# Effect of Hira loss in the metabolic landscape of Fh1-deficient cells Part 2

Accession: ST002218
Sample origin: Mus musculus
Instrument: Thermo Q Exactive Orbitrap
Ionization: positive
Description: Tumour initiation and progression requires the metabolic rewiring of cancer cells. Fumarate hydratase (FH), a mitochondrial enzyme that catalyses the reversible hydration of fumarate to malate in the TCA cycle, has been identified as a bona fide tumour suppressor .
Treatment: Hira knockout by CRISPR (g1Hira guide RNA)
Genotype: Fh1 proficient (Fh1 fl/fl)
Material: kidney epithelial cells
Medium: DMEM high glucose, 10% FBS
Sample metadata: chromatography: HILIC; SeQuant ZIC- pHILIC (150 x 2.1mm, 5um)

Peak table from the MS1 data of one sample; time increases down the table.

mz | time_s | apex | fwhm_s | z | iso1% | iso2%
98.984 | 884 | 7.7e5 | 10 | - | - | -
714.640 | 886 | 1.6e5 | 15 | - | - | -
212.181 | 886 | 1.3e5 | 25 | - | - | -
714.725 | 886 | 1.1e5 | 15 | - | - | -
88.112 | 887 | 2.8e5 | 387 | - | - | -
320.243 | 888 | 9.8e4 | 112 | - | - | -
523.998 | 889 | 4.4e5 | 41 | - | - | -
261.121 | 889 | 1.5e5 | 63 | - | - | -
98.984 | 891 | 8.2e5 | 10 | - | - | -
89.071 | 891 | 1.6e5 | 380 | - | - | -
100.039 | 892 | 1.3e5 | 336 | - | - | -
203.007 | 893 | 1.8e5 | 70 | - | - | -
212.064 | 893 | 1.6e5 | 18 | - | - | -
545.981 | 893 | 1.2e5 | 34 | - | - | -
183.975 | 893 | 1.2e5 | 46 | - | - | -
218.984 | 893 | 1.1e5 | 94 | - | - | -
425.214 | 896 | 1.5e5 | 52 | - | - | -
164.930 | 901 | 2.5e5 | 49 | - | - | -
405.200 | 901 | 1.0e5 | 62 | - | - | -
142.948 | 903 | 6.1e5 | 82 | - | - | -
325.161 | 903 | 2.0e5 | 13 | - | - | -
262.907 | 905 | 3.2e5 | 76 | - | - | -
369.152 | 905 | 1.1e5 | 62 | - | - | -
212.125 | 907 | 1.1e5 | 13 | - | - | -
98.984 | 908 | 8.6e5 | 14 | - | - | -
109.101 | 908 | 1.0e5 | 128 | - | - | -
212.078 | 910 | 1.3e5 | 56 | - | - | -
403.232 | 911 | 9.8e5 | 384 | - | - | -
212.066 | 912 | 2.3e5 | 5 | - | - | -
212.127 | 912 | 1.8e5 | 10 | - | - | -
212.009 | 912 | 1.8e5 | 34 | - | - | -
115.095 | 912 | 9.6e4 | 112 | - | - | -
98.984 | 913 | 8.0e5 | 5 | - | - | -
212.087 | 913 | 5.8e5 | 99 | - | - | -
445.165 | 913 | 3.6e5 | 30 | 1 | 19 | -
210.170 | 913 | 1.5e5 | 157 | - | - | -
706.366 | 913 | 1.2e5 | 11 | - | - | -
311.035 | 913 | 1.2e5 | 16 | - | - | -
142.123 | 913 | 1.1e5 | 180 | - | - | -
212.081 | 915 | 2.7e5 | 57 | - | - | -
